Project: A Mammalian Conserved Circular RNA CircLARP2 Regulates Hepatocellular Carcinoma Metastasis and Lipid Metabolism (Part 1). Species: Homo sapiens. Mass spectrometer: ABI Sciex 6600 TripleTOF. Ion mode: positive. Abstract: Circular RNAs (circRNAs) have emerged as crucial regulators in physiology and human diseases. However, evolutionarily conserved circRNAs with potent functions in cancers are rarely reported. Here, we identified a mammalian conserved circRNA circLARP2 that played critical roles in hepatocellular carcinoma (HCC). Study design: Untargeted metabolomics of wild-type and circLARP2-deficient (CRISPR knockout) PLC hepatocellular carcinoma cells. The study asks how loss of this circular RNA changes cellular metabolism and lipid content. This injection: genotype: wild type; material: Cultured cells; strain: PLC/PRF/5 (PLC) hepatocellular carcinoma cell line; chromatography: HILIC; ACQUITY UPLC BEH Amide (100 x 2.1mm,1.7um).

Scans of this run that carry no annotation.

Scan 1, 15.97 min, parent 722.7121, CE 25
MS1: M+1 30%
mass/charge|Intensity
95.0863|26
121.1019|23
146.9819|28
184.0729|210
185.0764|61
186.0780|23
252.2681|99
264.2680|999
280.3003|64
282.2788|191
292.2992|622
293.2852|25
310.3087|128
320.3320|38
328.3181|25
337.2738|49
338.3420|112
356.3495|43
396.4200|29
425.3966|61
630.6542|47
642.6572|115
660.5404|39
660.6633|681
686.6821|35
687.6327|56
704.6875|117
722.7019|587

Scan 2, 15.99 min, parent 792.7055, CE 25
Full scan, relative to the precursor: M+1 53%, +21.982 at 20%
mass/charge|Intensity
81.0704|23
86.0969|35
95.0859|37
184.0730|999
185.0769|35
262.2522|22
264.2685|156
282.2805|21
492.4134|39
493.4218|69
494.4283|52
495.4343|67
519.4355|22
520.4420|56
521.4478|57
547.4668|21
549.4796|40
575.4976|38
577.5111|29
603.5273|51
651.5306|72
733.5098|24

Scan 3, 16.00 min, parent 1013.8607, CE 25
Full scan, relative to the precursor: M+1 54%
mass/charge|Intensity
81.0702|30
83.0858|25
95.0857|40
97.0654|26
97.1015|26
109.1015|26
121.1010|31
135.1169|33
184.0728|194
279.2674|73
282.2786|845
307.2997|38
308.2949|73
310.3097|999
311.3150|28
561.5239|95
589.5548|57

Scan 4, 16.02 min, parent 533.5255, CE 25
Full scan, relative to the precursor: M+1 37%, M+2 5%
mass/charge|Intensity
533.5253|999

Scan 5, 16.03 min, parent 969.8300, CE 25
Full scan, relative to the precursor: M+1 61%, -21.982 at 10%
mass/charge|Intensity
86.0968|38
124.9997|20
184.0728|999

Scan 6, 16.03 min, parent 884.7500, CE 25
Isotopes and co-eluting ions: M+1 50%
mass/charge|Intensity
86.0968|37
184.0729|999
884.7460|74

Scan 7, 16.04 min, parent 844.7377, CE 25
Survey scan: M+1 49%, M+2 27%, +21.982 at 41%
mass/charge|Intensity
86.0966|39
184.0730|999
185.0764|46
659.5948|29

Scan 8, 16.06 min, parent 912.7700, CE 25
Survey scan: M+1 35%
mass/charge|Intensity
86.0968|31
184.0729|999

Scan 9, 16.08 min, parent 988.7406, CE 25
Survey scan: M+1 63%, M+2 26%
mass/charge|Intensity
81.0704|43
86.0970|37
95.0855|26
109.1014|37
121.1009|27
123.1166|22
135.1167|25
147.1162|22
149.1323|21
184.0729|999
196.0723|88
197.0805|433
214.1544|21
235.0966|47
237.1123|30
864.6967|126

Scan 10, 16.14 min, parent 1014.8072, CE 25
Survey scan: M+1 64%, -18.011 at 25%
mass/charge|Intensity
86.0968|37
184.0729|999
1014.8076|114

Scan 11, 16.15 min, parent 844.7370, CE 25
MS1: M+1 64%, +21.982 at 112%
mass/charge|Intensity
86.0970|42
95.0860|21
124.9996|21
184.0730|999
185.0763|49
264.2683|25
547.4666|21
548.4737|23
659.5920|33

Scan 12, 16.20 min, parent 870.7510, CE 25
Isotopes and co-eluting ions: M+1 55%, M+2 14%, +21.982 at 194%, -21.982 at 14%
mass/charge|Intensity
81.0702|26
86.0970|28
95.0859|24
184.0729|999
523.4677|53
551.5033|20

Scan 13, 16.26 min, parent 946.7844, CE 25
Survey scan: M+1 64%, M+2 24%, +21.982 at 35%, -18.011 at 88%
mass/charge|Intensity
95.0858|240
109.1007|145
184.0726|999
246.8104|131
264.2679|258
287.0410|126
301.8553|170
324.8308|117
395.2659|147
626.6836|117
841.6802|125

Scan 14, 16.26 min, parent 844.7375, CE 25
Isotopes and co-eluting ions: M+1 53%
mass/charge|Intensity
81.0703|27
83.0859|24
86.0967|44
95.0855|33
109.1011|23
123.1168|25
135.1163|24
184.0730|999
185.0762|52
213.8404|44
264.2687|47
523.4609|23
547.4690|42
548.4725|24
549.4720|22
573.4816|50
659.5958|30

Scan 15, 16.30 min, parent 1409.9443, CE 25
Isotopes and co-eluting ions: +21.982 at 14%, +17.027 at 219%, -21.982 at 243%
mass/charge|Intensity
81.0703|49
83.0859|31
95.0858|61
97.1012|32
109.1012|32
121.1011|36
123.1167|27
135.1168|41
237.2205|44
256.9583|107
274.9685|999
535.4711|41
547.4712|158
549.4852|25
561.4866|333
563.5028|42
573.4864|44
575.5023|326
589.5178|150
601.5170|37
821.4317|84
835.4482|194
837.4627|30
847.4542|25
849.4638|195
863.4783|85
875.4855|24
1409.9415|115

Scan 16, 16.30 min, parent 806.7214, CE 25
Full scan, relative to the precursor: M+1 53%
mass/charge|Intensity
81.0700|24
86.0965|46
95.0856|23
146.9815|21
184.0730|999
301.8530|21
534.4587|28
535.4625|29
623.5021|23

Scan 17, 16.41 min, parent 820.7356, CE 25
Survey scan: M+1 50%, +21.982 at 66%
mass/charge|Intensity
81.0703|39
83.0861|30
95.0857|68
123.1175|28
135.1177|51
149.1321|43
184.0729|999
185.0771|45
189.1361|33
197.0802|258
239.8309|31
264.2664|77
487.1299|38
520.4365|46
521.4536|177
547.4706|108
548.4750|180
549.4769|213
564.5301|47
575.4963|41
773.6277|35
791.4319|34
802.7599|42

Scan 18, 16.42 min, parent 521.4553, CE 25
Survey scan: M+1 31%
mass/charge|Intensity
79.0546|14
81.0703|144
83.0859|110
85.1015|75
93.0702|22
95.0858|222
97.1014|101
107.0857|28
109.1013|146
111.1169|61
121.1012|83
123.1167|82
125.1324|11
135.1166|85
137.1323|45
149.1321|41
151.1478|13
163.1479|19
177.1634|10
183.1741|51
197.0804|172
211.2052|81
219.2106|25
237.2207|65
264.2683|19
265.2462|23
503.5009|25
521.4532|999

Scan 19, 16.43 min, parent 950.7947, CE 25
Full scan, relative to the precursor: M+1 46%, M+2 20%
mass/charge|Intensity
88.0761|75
88.1124|999

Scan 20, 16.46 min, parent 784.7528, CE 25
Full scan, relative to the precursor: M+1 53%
mass/charge|Intensity
184.0729|458
197.0806|48
198.0837|23
262.2525|220
264.2679|999
280.2628|67
500.4809|41
502.4974|247
528.5168|24
784.7484|100

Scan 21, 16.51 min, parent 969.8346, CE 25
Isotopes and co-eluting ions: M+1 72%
mass/charge|Intensity
86.0968|38
184.0729|999

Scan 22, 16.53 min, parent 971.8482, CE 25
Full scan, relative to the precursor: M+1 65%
mass/charge|Intensity
86.0968|35
124.9997|21
184.0728|999

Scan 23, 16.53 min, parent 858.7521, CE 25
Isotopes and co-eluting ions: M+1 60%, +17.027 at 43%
mass/charge|Intensity
81.0702|27
86.0966|37
95.0857|35
102.1279|219
135.1162|20
184.0729|999
256.9589|48
264.2683|26
587.4985|24

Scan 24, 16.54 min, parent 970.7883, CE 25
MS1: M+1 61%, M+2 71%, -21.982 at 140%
mass/charge|Intensity
81.0703|27
86.0968|39
91.0544|23
93.0701|21
95.0858|31
119.0855|21
124.9996|20
131.0852|24
184.0728|999
185.0765|96
623.5017|22
625.5176|93

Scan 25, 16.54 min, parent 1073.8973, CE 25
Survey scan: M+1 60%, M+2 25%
mass/charge|Intensity
86.0968|43
124.9999|20
184.0729|999

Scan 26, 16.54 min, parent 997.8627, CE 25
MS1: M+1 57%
mass/charge|Intensity
86.0967|40
124.9997|20
184.0729|999
652.5382|37

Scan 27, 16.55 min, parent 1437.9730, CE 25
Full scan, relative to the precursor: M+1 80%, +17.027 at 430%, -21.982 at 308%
mass/charge|Intensity
81.0703|46
83.0860|37
95.0858|60
97.1014|40
109.1013|34
111.1170|21
121.1011|35
123.1168|20
135.1167|38
149.1321|21
176.9921|23
237.2206|24
256.9579|108
265.2522|41
274.9685|999
561.4869|96
575.5023|510
589.5178|496
601.5175|20
603.5338|97
835.4480|56
849.4632|295
863.4788|293
877.4951|59
1437.9741|94

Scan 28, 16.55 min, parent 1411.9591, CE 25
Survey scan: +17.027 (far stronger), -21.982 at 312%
mass/charge|Intensity
81.0703|45
83.0859|37
95.0858|60
97.1015|35
109.1013|40
121.1012|35
135.1167|29
256.9581|104
265.2521|33
274.9685|999
535.4713|48
547.4705|38
549.4869|128
561.4864|126
563.5021|268
575.5024|270
577.5172|118
589.5175|126
591.5331|32
603.5323|48
809.4290|25
823.4479|70
835.4476|68
837.4633|145
849.4630|147
851.4797|66
863.4794|66
1411.9573|93

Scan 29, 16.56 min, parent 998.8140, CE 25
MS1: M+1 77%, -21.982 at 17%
mass/charge|Intensity
86.0968|36
184.0729|999
185.0765|89
652.5379|23
653.5402|27

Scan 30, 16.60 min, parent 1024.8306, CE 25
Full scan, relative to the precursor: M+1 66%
mass/charge|Intensity
86.0967|46
184.0730|999
185.0764|86
